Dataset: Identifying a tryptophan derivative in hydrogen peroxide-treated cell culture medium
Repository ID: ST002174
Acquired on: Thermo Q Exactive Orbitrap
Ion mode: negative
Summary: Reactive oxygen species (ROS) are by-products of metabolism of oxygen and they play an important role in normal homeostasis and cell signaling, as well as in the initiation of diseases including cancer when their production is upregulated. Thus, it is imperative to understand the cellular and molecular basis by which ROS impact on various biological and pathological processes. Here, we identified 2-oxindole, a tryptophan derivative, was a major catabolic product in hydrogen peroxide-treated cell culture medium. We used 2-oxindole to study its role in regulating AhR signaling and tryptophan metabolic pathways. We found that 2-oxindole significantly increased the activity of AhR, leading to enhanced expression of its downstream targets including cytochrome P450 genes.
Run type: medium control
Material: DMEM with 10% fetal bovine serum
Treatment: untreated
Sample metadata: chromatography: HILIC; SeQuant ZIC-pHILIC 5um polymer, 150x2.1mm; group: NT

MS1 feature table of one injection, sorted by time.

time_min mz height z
18.82 122.0349 6.9e4 -
18.82 136.0506 6.6e4 -
18.82 131.0353 6.0e4 -
18.82 148.0507 5.6e4 -
18.82 133.0510 4.9e4 -
18.82 121.0509 4.2e4 -
18.82 108.0192 4.2e4 -
18.82 120.0556 4.1e4 -
18.82 124.0506 3.6e4 -
18.82 175.0618 3.2e4 -
18.82 150.0663 3.2e4 -
18.82 105.0447 3.1e4 -
18.82 149.0460 3.1e4 -
18.82 186.0779 3.0e4 -
18.82 147.0667 2.8e4 -
18.82 130.0400 2.7e4 -
18.82 189.0776 2.3e4 -
18.82 162.0665 2.3e4 -
18.82 171.0668 2.2e4 -
18.85 83.0240 1.6e5 -
18.85 110.0349 4.6e4 -
18.85 68.0130 3.3e4 -
18.85 123.0553 3.2e4 -
18.85 138.0663 2.3e4 -
18.87 232.9244 1.3e5 -
18.87 94.9625 5.3e4 -
18.87 233.9240 2.2e4 -
18.89 93.0178 5.6e4 -
18.89 236.9529 2.5e4 -
18.92 92.0243 8.9e4 -
18.92 163.0617 8.9e4 -
18.92 159.0669 3.1e4 -
18.92 95.0240 3.0e4 -
18.92 171.0670 2.8e4 -
18.92 118.0400 2.6e4 -
18.92 177.0775 2.6e4 -
18.92 121.0397 2.5e4 -
18.92 190.0728 2.3e4 -
18.92 172.0621 2.2e4 -
18.92 97.0396 2.1e4 -
18.96 173.9567 1.4e5 -
19.01 174.9541 7.8e4 -
19.01 219.0660 5.6e4 -
19.01 94.9961 5.4e4 -
19.01 155.9460 2.1e4 -
19.03 153.1115 1.9e5 -
19.03 203.0882 1.1e5 1
19.03 319.0636 7.2e4 -
19.03 185.0901 7.2e4 1
19.03 313.1859 3.2e4 1
19.05 146.9650 4.4e4 -
19.05 243.0811 3.7e4 1
19.05 229.0803 3.0e4 -
19.05 309.0532 2.3e4 -
19.07 285.0383 2.3e4 -
19.07 91.0052 2.3e4 -
19.16 93.0178 5.7e4 -
19.19 91.0389 9.9e4 -
19.21 313.9311 9.2e4 -
19.21 94.9962 5.1e4 -
19.28 93.0179 5.8e4 -
19.28 94.9631 4.8e4 -
19.35 132.0557 6.4e4 1
19.35 145.0511 5.5e4 -
19.35 91.0290 5.3e4 -
19.35 131.0353 4.4e4 -
19.35 134.0350 3.0e4 -
19.35 157.0513 2.3e4 -
19.35 175.0619 2.2e4 -
19.39 80.9641 6.6e4 -
19.39 194.9392 3.4e4 -
19.46 145.0510 5.5e4 -
19.53 94.9626 4.8e4 -
19.60 92.0243 7.1e4 -
19.60 148.0507 5.0e4 -
19.60 136.0506 4.8e4 -
19.60 108.0192 2.7e4 -
19.60 130.0400 2.2e4 -
19.62 83.0240 1.3e5 -
19.62 122.0349 5.9e4 -
19.62 91.0290 5.8e4 -
19.62 110.0349 3.4e4 -
19.62 68.0130 3.0e4 -
19.62 149.0460 2.9e4 -
19.62 95.0240 2.6e4 -
19.62 107.0240 2.4e4 -
19.72 93.0178 4.4e4 -
19.76 194.9392 3.1e4 -
19.83 92.0243 5.7e4 -
19.85 91.0389 1.0e5 -
19.90 94.9965 5.1e4 -
19.94 80.9641 7.1e4 -
19.94 93.0178 5.1e4 -
19.96 92.0243 6.6e4 -
19.99 131.0815 1.8e5 -
19.99 213.0839 3.6e4 -
20.01 195.0857 1.1e5 -
20.01 138.0924 6.5e4 -
20.01 96.9837 3.5e4 -
20.01 253.0767 3.0e4 -
20.01 235.0786 2.5e4 -
20.03 178.0590 2.1e4 -
20.05 174.9540 7.7e4 -
20.05 182.1086 3.6e4 -
20.05 229.0616 2.9e4 -
20.05 146.9650 2.6e4 -
20.07 205.0941 4.7e4 -
20.16 91.0389 9.9e4 -
20.16 92.0243 5.1e4 -
20.16 91.0290 3.0e4 -
20.18 94.9961 5.2e4 -
20.25 93.0178 5.1e4 -
20.30 94.9625 4.6e4 -
20.34 194.9392 3.2e4 -
20.43 91.0290 2.8e4 -
20.47 93.0178 5.4e4 -
20.54 174.9541 5.0e4 -
20.63 83.0240 6.6e4 -
20.66 114.9352 1.0e5 -
20.66 91.0055 2.1e4 -
20.68 94.9966 4.7e4 -
20.70 94.9630 4.5e4 -
20.70 194.9392 3.0e4 -
20.70 168.9479 2.7e4 -
20.73 105.9348 1.6e5 -
20.73 93.0178 5.7e4 -
20.73 174.9541 5.3e4 -
20.89 194.9392 3.5e4 -
20.91 83.0240 7.3e4 -
21.03 94.9625 4.5e4 -
21.10 107.0352 8.5e4 -
21.10 92.0243 5.0e4 -
21.10 163.0617 3.1e4 -
21.10 132.0557 2.9e4 -
21.10 145.0511 2.5e4 -
21.10 122.0349 2.3e4 -
21.10 91.0289 2.2e4 -
21.28 174.9541 5.0e4 -
21.44 194.9392 3.4e4 -
21.51 148.9609 9.2e4 -
21.54 107.0352 5.9e4 -
21.56 93.0178 5.4e4 -
21.56 174.9541 5.0e4 -
21.58 407.9022 2.4e4 -
21.70 280.9056 2.6e4 -
21.72 93.0178 5.1e4 -
21.81 256.8904 2.1e4 -
21.86 188.9537 4.4e4 -
21.86 238.9484 2.2e4 -
21.98 83.0240 7.0e4 -
22.00 91.0364 2.1e4 -
22.02 107.0352 5.2e4 -
22.02 98.9657 5.0e4 -
22.02 132.0557 2.2e4 -
22.09 91.0289 2.1e4 -
22.14 214.9332 2.2e4 -
22.18 93.0178 5.5e4 -
22.18 174.9541 4.3e4 -
22.21 91.0369 2.3e4 -
22.25 83.0240 7.4e4 -
22.53 93.0178 5.6e4 -
22.60 174.9541 5.1e4 -
22.60 212.8343 2.4e4 -
22.64 94.9626 4.4e4 -
22.64 91.0050 2.3e4 -
22.67 98.9657 4.9e4 -
22.69 406.9027 1.2e5 -
22.71 93.0178 6.0e4 -
22.71 174.9541 4.5e4 -
22.71 214.8325 2.1e4 -
22.74 94.9967 4.3e4 -
22.78 328.9252 8.5e4 -
22.83 93.0178 6.5e4 -
22.94 91.0054 2.4e4 -
22.97 314.8858 3.1e4 1
22.99 107.0352 3.8e4 -
23.03 250.9476 8.6e4 -
23.06 194.9392 2.8e4 -
23.10 172.9695 1.8e5 -
23.10 91.0389 1.2e5 -
23.10 154.9589 5.6e4 -
23.20 93.0178 5.7e4 -
23.20 152.9826 2.3e4 -
23.24 114.9353 8.5e4 -
23.24 94.9966 4.1e4 -
23.31 254.9190 3.9e4 -
23.31 107.0352 3.2e4 -
23.38 174.9541 3.5e4 -
23.50 98.9657 4.8e4 -
23.52 114.9353 8.3e4 -
23.52 93.0178 6.1e4 -
23.73 98.9657 4.7e4 -
23.75 160.9091 6.8e4 -
23.77 200.8976 2.2e4 -
23.80 94.9625 4.1e4 -
23.87 106.0399 1.6e5 -
23.89 227.9154 2.1e4 -
23.91 93.0178 5.9e4 -
23.94 118.0079 6.0e4 -
24.01 91.0389 1.2e5 -
24.03 107.0352 3.4e4 -
24.14 160.9485 2.8e4 -
24.17 94.9967 3.9e4 -
24.17 247.9119 2.6e4 -
24.19 116.9585 6.3e4 -
24.21 134.8637 2.1e4 -
24.24 132.8668 3.4e4 -
24.28 120.9712 2.1e5 -
24.28 94.9961 4.8e4 -
24.28 91.0366 3.1e4 -
24.34 105.9348 1.7e5 -
24.34 134.9845 8.6e4 -
24.34 178.9746 4.7e4 -
24.36 84.0079 1.3e5 -
24.36 101.9797 7.9e4 -
24.36 204.9126 7.4e4 -
24.36 98.9657 5.4e4 -
24.36 160.9639 5.3e4 -
24.36 182.9548 4.3e4 -
24.36 80.0686 3.3e4 -
24.36 114.9851 3.3e4 -
24.39 286.9223 7.4e4 -
24.39 244.9054 6.3e4 -
24.39 310.8773 5.2e4 -
24.39 158.9432 4.6e4 -
24.39 248.9270 3.7e4 -
24.39 398.8725 3.7e4 -
24.39 82.9733 2.9e4 -
24.39 288.8867 2.5e4 -
24.42 188.9862 1.7e5 -
24.42 224.9060 1.3e5 -
24.42 74.9896 1.2e5 -
24.42 264.8986 8.7e4 -
24.42 238.9126 8.4e4 -
24.42 196.9350 6.9e4 -
24.42 292.9083 6.8e4 -
24.42 194.9516 6.5e4 -
24.42 141.9804 4.8e4 -
24.46 250.9202 1.9e5 -
24.46 352.8942 8.5e4 -
24.46 434.8436 8.5e4 -
24.46 370.8631 4.4e4 -
24.46 181.9581 3.9e4 -
24.49 291.8952 2.1e5 -
24.49 394.8508 9.1e4 -
24.49 107.9330 8.8e4 -
24.49 184.9211 8.4e4 -
24.49 224.9155 6.6e4 -
24.49 333.8986 6.5e4 -
24.49 306.9216 4.9e4 -
24.53 364.8736 2.0e5 -
24.53 266.9290 1.5e5 -
24.53 82.9735 1.3e5 -
24.53 326.8919 1.3e5 -
24.53 144.9423 1.3e5 -
24.53 239.9292 9.8e4 -
24.53 515.8327 9.2e4 -
24.53 194.6461 7.9e4 -
24.53 385.8656 6.9e4 -
24.53 131.3099 6.8e4 -
24.53 69.7858 6.8e4 -
24.53 611.8269 6.5e4 -
24.53 556.2383 6.4e4 -
24.56 123.9698 2.0e5 -
24.56 95.9790 1.9e5 -
24.56 560.8172 1.7e5 -
24.56 166.9951 1.7e5 -
24.56 326.4055 1.6e5 -
24.56 346.8882 1.5e5 -
24.56 410.3879 1.5e5 2
24.56 68.6005 1.4e5 -
24.56 633.7964 1.3e5 -
24.56 185.0124 1.0e5 -
24.56 201.3347 9.8e4 -
24.56 421.3663 9.0e4 -
24.56 116.9335 8.4e4 -
24.56 138.4238 8.3e4 -
24.56 71.5410 7.8e4 -
24.56 337.3899 6.3e4 -
24.60 337.8969 1.9e5 -
24.60 833.7457 1.9e5 -
24.60 800.7731 1.9e5 -
24.60 758.7815 1.6e5 -
24.60 716.7898 1.6e5 -
24.60 353.8886 1.4e5 -
24.60 809.7920 1.4e5 -
24.60 825.2284 1.3e5 -
24.60 682.1256 1.3e5 -
24.60 368.0087 1.3e5 -
24.60 134.5944 1.2e5 -
24.60 258.5590 1.2e5 -
24.60 85.4530 1.2e5 -
24.60 905.0610 1.1e5 -
24.60 373.8847 1.1e5 -
24.60 364.8796 9.8e4 -
24.60 226.2696 9.7e4 -
24.60 121.8809 9.3e4 -
24.60 78.4870 8.8e4 -
24.60 269.0035 8.7e4 -
24.60 441.0276 7.9e4 -
24.60 178.9621 7.5e4 -
24.60 115.4444 7.4e4 -
24.60 92.0243 7.3e4 -
24.60 692.7831 7.1e4 -
24.60 93.2430 6.7e4 -
24.60 436.8350 5.6e4 -
24.63 74.2685 2.1e5 -
24.63 256.9266 2.0e5 -
24.63 886.7287 2.0e5 -
24.63 150.9615 2.0e5 -
24.63 474.3616 2.0e5 -
24.63 754.0845 1.8e5 3
24.63 163.0724 1.6e5 -
24.63 114.9352 1.6e5 -
24.63 91.0389 1.5e5 -
24.63 145.0057 1.5e5 -
24.63 780.7625 1.4e5 -
24.63 813.7364 1.4e5 -
24.63 696.7724 1.3e5 -
24.63 789.7806 1.3e5 -
24.63 242.9448 1.2e5 -
24.63 792.2434 1.1e5 -
24.63 683.7758 1.1e5 -
24.63 353.5435 1.1e5 -
24.63 983.6749 1.1e5 -
24.63 776.8183 1.0e5 -
24.63 417.8558 1.0e5 -
24.63 970.6835 9.5e4 -
24.63 162.8454 8.1e4 -
24.63 580.3260 8.0e4 -
24.63 189.0806 7.9e4 -
24.63 223.5105 7.3e4 -
24.63 81.1505 6.3e4 -
24.63 108.6576 5.6e4 -
24.66 760.7537 2.1e5 -
24.66 632.8073 2.1e5 -
24.66 569.3351 2.0e5 -
24.66 527.3436 2.0e5 -
24.66 696.7805 1.9e5 -
24.66 702.7928 1.8e5 -
24.66 650.8441 1.8e5 -
24.66 347.7699 1.7e5 -
24.66 124.9707 1.6e5 -
24.66 348.0027 1.6e5 -
24.66 855.7281 1.5e5 -
24.66 496.3439 1.4e5 -
24.66 442.8906 1.4e5 -
24.66 873.3803 1.4e5 -
24.66 303.9088 1.3e5 -
24.66 608.8523 1.3e5 -
24.66 611.3264 1.3e5 -
24.66 527.3312 1.3e5 2
24.66 494.3707 1.2e5 -
24.66 864.7449 1.2e5 -
24.66 366.8842 1.2e5 -
24.66 91.4158 1.2e5 -
24.66 461.7707 1.2e5 -
24.66 186.9979 1.2e5 -
24.66 81.9899 1.1e5 -
24.66 157.1312 1.0e5 -
24.66 704.1082 9.4e4 -
24.66 845.2230 9.3e4 -
24.66 226.2671 9.3e4 -
24.66 133.8865 9.3e4 -
24.66 71.5412 8.9e4 -
24.66 320.9028 7.9e4 -
24.66 85.3250 7.8e4 -
24.66 273.1418 7.5e4 -
24.66 78.2933 7.4e4 -
24.66 73.2589 7.2e4 -
24.66 69.8358 7.0e4 -
24.66 80.0235 6.5e4 -
24.66 432.8565 6.3e4 -
24.66 88.3861 6.3e4 -
24.66 507.0402 5.9e4 -
24.66 133.2739 5.7e4 -
24.70 719.2644 2.1e5 2
24.70 516.3524 2.0e5 2
24.70 714.8171 1.9e5 -
24.70 311.9301 1.7e5 -
24.70 418.9050 1.7e5 -
24.70 162.8464 1.6e5 -
24.70 822.7546 1.5e5 -
24.70 727.7809 1.5e5 -
24.70 296.9193 1.5e5 -
24.70 505.3617 1.4e5 -
24.70 182.9991 1.3e5 -
24.70 725.8079 1.3e5 -
24.70 628.5203 1.2e5 -
24.70 228.7439 1.2e5 -
24.70 157.1293 1.2e5 -
24.70 331.8937 1.1e5 -
24.70 399.8704 1.1e5 -
24.70 860.0492 1.1e5 -
24.70 622.3180 1.0e5 2
24.70 180.9254 8.8e4 -
24.70 472.8401 8.6e4 -
24.70 745.8182 8.3e4 -
24.70 710.1188 8.3e4 -
24.70 143.0064 8.0e4 -
